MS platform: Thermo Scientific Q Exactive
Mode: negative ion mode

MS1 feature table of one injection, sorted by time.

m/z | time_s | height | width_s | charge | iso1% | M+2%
470.925 | 1057 | 1.4e5 | 5 | - | - | -
388.922 | 1057 | 1.3e5 | 9 | - | - | -
173.957 | 1057 | 1.1e5 | 3 | - | - | -
435.944 | 1057 | 1.1e5 | 3 | - | - | -
490.915 | 1057 | 8.6e4 | 3 | - | - | -
426.935 | 1057 | 8.5e4 | 3 | - | - | -
492.907 | 1057 | 8.5e4 | 4 | - | - | -
346.956 | 1057 | 8.0e4 | 3 | - | - | -
145.970 | 1057 | 6.7e4 | 3 | - | - | -
412.883 | 1057 | 6.1e4 | 9 | - | - | -
458.910 | 1058 | 4.3e5 | 5 | - | - | -
302.948 | 1058 | 3.7e5 | 7 | - | - | -
223.128 | 1058 | 3.2e5 | 5 | - | - | -
98.975 | 1058 | 3.0e5 | 6 | - | - | -
196.983 | 1058 | 2.5e5 | 12 | - | - | -
436.928 | 1058 | 2.3e5 | 6 | - | - | -
564.874 | 1058 | 1.5e5 | 4 | - | - | -
280.969 | 1058 | 1.4e5 | 6 | - | - | -
329.980 | 1058 | 1.4e5 | 7 | - | - | -
369.972 | 1058 | 1.2e5 | 4 | - | - | -
380.935 | 1058 | 1.2e5 | 9 | - | - | -
482.871 | 1058 | 1.1e5 | 6 | - | - | -
498.902 | 1058 | 1.1e5 | 5 | - | - | -
588.835 | 1058 | 9.2e4 | 2 | - | - | -
328.795 | 1058 | 8.9e4 | 3 | - | - | -
506.832 | 1058 | 8.7e4 | 4 | - | - | -
353.941 | 1058 | 8.1e4 | 5 | - | - | -
158.970 | 1058 | 8.1e4 | 10 | - | - | -
496.949 | 1058 | 7.9e4 | 5 | - | - | -
322.950 | 1058 | 7.7e4 | 6 | - | - | -
144.045 | 1058 | 7.6e4 | 3 | - | - | -
84.991 | 1058 | 7.1e4 | 10 | - | - | -
138.970 | 1058 | 7.0e4 | 7 | - | - | -
156.928 | 1058 | 6.4e4 | 7 | - | - | -
142.975 | 1058 | 5.7e4 | 3 | - | - | -
201.020 | 1058 | 2.1e5 | 21 | - | - | -
450.923 | 1058 | 1.9e5 | 6 | - | - | -
248.960 | 1058 | 1.5e5 | 10 | - | - | -
410.904 | 1058 | 1.2e5 | 6 | - | - | -
177.983 | 1058 | 1.1e5 | 16 | - | - | -
438.907 | 1058 | 9.5e4 | 6 | - | - | -
408.912 | 1058 | 7.5e4 | 5 | - | - | -
242.965 | 1058 | 7.2e4 | 12 | - | - | -
378.886 | 1058 | 6.5e4 | 7 | - | - | -
176.044 | 1058 | 6.5e4 | 25 | - | - | -
440.860 | 1058 | 6.2e4 | 3 | - | - | -
542.892 | 1058 | 5.8e4 | 6 | - | - | -
158.939 | 1059 | 1.9e5 | 3 | - | - | -
356.904 | 1059 | 9.2e4 | 8 | - | - | -
320.914 | 1059 | 8.2e4 | 11 | - | - | -
99.926 | 1059 | 5.2e4 | 4 | - | - | -
220.945 | 1059 | 3.7e5 | 10 | - | - | -
330.964 | 1059 | 1.9e5 | 8 | - | - | -
354.925 | 1059 | 1.8e5 | 9 | - | - | -
416.899 | 1059 | 1.5e5 | 6 | - | - | -
326.909 | 1059 | 1.2e5 | 7 | - | - | -
179.976 | 1059 | 1.1e5 | 16 | - | - | -
346.911 | 1059 | 8.7e4 | 9 | - | - | -
344.932 | 1059 | 7.8e4 | 6 | - | - | -
99.046 | 1059 | 7.4e4 | 3 | - | - | -
287.969 | 1059 | 6.7e4 | 3 | - | - | -
238.958 | 1059 | 5.6e4 | 8 | - | - | -
332.943 | 1059 | 4.8e4 | 2 | - | - | -
440.886 | 1059 | 4.8e4 | 7 | - | - | -
546.825 | 1059 | 4.3e4 | 5 | - | - | -
294.904 | 1060 | 4.2e5 | 9 | - | - | -
144.975 | 1060 | 4.1e5 | 20 | - | - | -
268.924 | 1060 | 3.8e5 | 8 | - | - | -
306.919 | 1060 | 2.2e5 | 10 | - | - | -
198.966 | 1060 | 1.7e5 | 12 | - | - | -
178.934 | 1060 | 1.3e5 | 10 | - | - | -
262.929 | 1060 | 8.1e4 | 10 | - | - | -
276.950 | 1060 | 7.9e4 | 10 | - | - | -
402.917 | 1060 | 6.7e4 | 5 | - | - | -
367.882 | 1060 | 5.5e4 | 3 | - | - | -
240.947 | 1060 | 4.0e5 | 15 | - | - | -
127.997 | 1060 | 3.7e5 | 5 | - | - | -
130.060 | 1060 | 1.8e5 | 2 | - | - | -
206.950 | 1060 | 1.8e5 | 10 | - | - | -
96.960 | 1060 | 1.6e5 | 6 | - | - | -
244.906 | 1060 | 1.2e5 | 7 | - | - | -
164.978 | 1060 | 1.1e5 | 11 | - | - | -
206.975 | 1060 | 9.0e4 | 9 | - | - | -
254.961 | 1060 | 8.3e4 | 21 | - | - | -
204.877 | 1060 | 7.9e4 | 6 | - | - | -
198.937 | 1060 | 7.7e4 | 13 | - | - | -
312.914 | 1060 | 7.3e4 | 9 | - | - | -
220.918 | 1060 | 4.7e4 | 7 | - | - | -
417.322 | 1060 | 4.2e4 | 8 | - | - | -
200.945 | 1060 | 3.9e4 | 6 | - | - | -
76.970 | 1061 | 3.2e5 | 7 | - | - | -
334.896 | 1061 | 3.2e5 | 9 | - | - | -
400.868 | 1061 | 2.1e5 | 10 | - | - | -
264.908 | 1061 | 1.3e5 | 14 | - | - | -
204.913 | 1061 | 1.1e5 | 11 | - | - | -
202.953 | 1061 | 1.1e5 | 11 | - | - | -
299.006 | 1061 | 9.6e4 | 17 | - | - | -
310.878 | 1061 | 8.1e4 | 9 | - | - | -
330.880 | 1061 | 7.6e4 | 8 | - | - | -
256.996 | 1061 | 6.4e4 | 20 | - | - | -
342.895 | 1061 | 5.9e4 | 7 | - | - | -
436.844 | 1061 | 5.8e4 | 14 | - | - | -
370.873 | 1061 | 5.6e4 | 9 | - | - | -
328.901 | 1061 | 5.2e4 | 6 | - | - | -
322.967 | 1061 | 4.0e4 | 4 | - | - | -
114.980 | 1062 | 8.2e4 | 12 | - | - | -
138.999 | 1062 | 5.0e4 | 7 | - | - | -
350.870 | 1062 | 3.8e4 | 6 | - | - | -
222.943 | 1062 | 3.8e4 | 5 | - | - | -
224.916 | 1062 | 1.9e5 | 17 | - | - | -
182.988 | 1062 | 9.7e4 | 15 | - | - | -
136.962 | 1062 | 6.8e4 | 38 | - | - | -
258.047 | 1062 | 5.0e4 | 11 | - | - | -
250.940 | 1062 | 3.8e4 | 5 | - | - | -
190.955 | 1062 | 3.8e4 | 6 | - | - | -
141.000 | 1063 | 1.6e5 | 11 | - | - | -
272.922 | 1063 | 1.6e5 | 10 | - | - | -
85.999 | 1063 | 2.3e5 | 9 | - | - | -
122.968 | 1063 | 5.3e4 | 5 | - | - | -
278.932 | 1064 | 8.7e4 | 12 | - | - | -
80.012 | 1064 | 6.3e4 | 14 | - | - | -
352.006 | 1064 | 6.0e4 | 16 | - | - | -
248.986 | 1064 | 5.5e4 | 2 | - | - | -
159.009 | 1064 | 5.1e4 | 21 | - | - | -
155.065 | 1064 | 4.9e4 | 10 | - | - | -
143.999 | 1064 | 4.5e4 | 10 | - | - | -
166.957 | 1064 | 3.9e4 | 10 | - | - | -
123.902 | 1064 | 3.6e4 | 5 | - | - | -
178.963 | 1065 | 7.0e4 | 17 | - | - | -
114.936 | 1065 | 4.1e4 | 35 | - | - | -
260.998 | 1065 | 4.0e4 | 6 | - | - | -
134.973 | 1066 | 3.3e5 | 11 | - | - | -
96.960 | 1066 | 1.6e5 | 4 | - | - | -
118.952 | 1066 | 1.4e5 | 22 | - | - | -
214.939 | 1066 | 7.2e4 | 29 | - | - | -
347.886 | 1066 | 6.8e4 | 11 | - | - | -
196.929 | 1066 | 6.3e4 | 15 | - | - | -
98.974 | 1066 | 1.8e5 | 35 | - | - | -
141.967 | 1066 | 7.0e4 | 7 | - | - | -
154.941 | 1066 | 4.5e4 | 9 | - | - | -
96.939 | 1067 | 2.4e5 | 9 | - | - | -
78.982 | 1067 | 7.0e4 | 10 | - | - | -
95.011 | 1067 | 6.4e4 | 9 | - | - | -
248.987 | 1067 | 5.6e4 | 12 | - | - | -
141.042 | 1067 | 6.3e4 | 2 | - | - | -
158.944 | 1068 | 6.5e4 | 21 | - | - | -
91.030 | 1068 | 4.7e4 | 6 | - | - | -
141.041 | 1069 | 4.9e4 | 3 | - | - | -
180.952 | 1069 | 7.0e4 | 26 | - | - | -
82.003 | 1069 | 3.9e4 | 7 | - | - | -
113.024 | 1070 | 5.8e4 | 3 | - | - | -
140.992 | 1070 | 5.6e4 | 6 | - | - | -
180.977 | 1070 | 6.3e4 | 22 | - | - | -
94.951 | 1071 | 7.5e4 | 4 | - | - | -
97.000 | 1072 | 2.4e5 | 4 | - | - | -
112.052 | 1073 | 2.0e5 | 18 | - | - | -
98.975 | 1073 | 1.1e5 | 12 | - | - | -
145.971 | 1074 | 4.8e4 | 21 | - | - | -
96.940 | 1076 | 1.5e5 | 2 | - | - | -
155.065 | 1076 | 5.0e4 | 10 | - | - | -
96.939 | 1078 | 2.6e5 | 10 | - | - | -
96.960 | 1078 | 1.3e5 | 2 | - | - | -
94.951 | 1078 | 1.2e5 | 10 | - | - | -
155.065 | 1079 | 8.2e4 | 2 | - | - | -
96.960 | 1079 | 1.8e5 | 11 | - | - | -
178.963 | 1080 | 5.2e4 | 15 | - | - | -
96.985 | 1080 | 7.5e4 | 25 | - | - | -
97.000 | 1081 | 2.6e5 | 2 | - | - | -
145.154 | 1081 | 2.1e5 | 4 | - | - | -
95.010 | 1081 | 1.2e5 | 15 | - | - | -
173.177 | 1081 | 9.8e4 | 2 | - | - | -
78.981 | 1081 | 9.1e4 | 15 | - | - | -
145.041 | 1081 | 9.1e4 | 7 | - | - | -
181.059 | 1081 | 3.9e4 | 17 | - | - | -
333.066 | 1081 | 3.8e4 | 15 | - | - | -
254.961 | 1081 | 3.6e4 | 5 | - | - | -
155.065 | 1082 | 1.1e5 | 4 | - | - | -
309.105 | 1082 | 1.0e5 | 16 | - | - | -
337.111 | 1082 | 5.8e4 | 20 | - | - | -
97.000 | 1083 | 2.4e5 | 11 | - | - | -
267.094 | 1083 | 1.7e5 | 16 | - | - | -
95.011 | 1083 | 1.0e5 | 9 | - | - | -
173.178 | 1083 | 9.6e4 | 5 | - | - | -
78.982 | 1083 | 7.9e4 | 9 | - | - | -
291.055 | 1083 | 5.1e4 | 15 | - | - | -
131.035 | 1084 | 7.6e4 | 5 | - | - | -
369.042 | 1084 | 4.5e4 | 20 | - | - | -
145.042 | 1084 | 3.1e5 | 5 | - | - | -
96.939 | 1084 | 2.8e5 | 5 | - | - | -
173.031 | 1084 | 1.5e5 | 5 | - | - | -
94.951 | 1084 | 1.2e5 | 8 | - | - | -
155.065 | 1084 | 1.1e5 | 4 | - | - | -
243.075 | 1084 | 1.1e5 | 23 | - | - | -
78.936 | 1084 | 9.4e4 | 5 | - | - | -
154.940 | 1084 | 5.7e4 | 5 | - | - | -
265.057 | 1085 | 4.1e5 | 22 | - | - | -
178.060 | 1085 | 3.2e5 | 21 | - | - | -
239.040 | 1085 | 1.0e5 | 17 | - | - | -
277.089 | 1085 | 9.6e4 | 21 | - | - | -
347.060 | 1085 | 9.2e4 | 23 | - | - | -
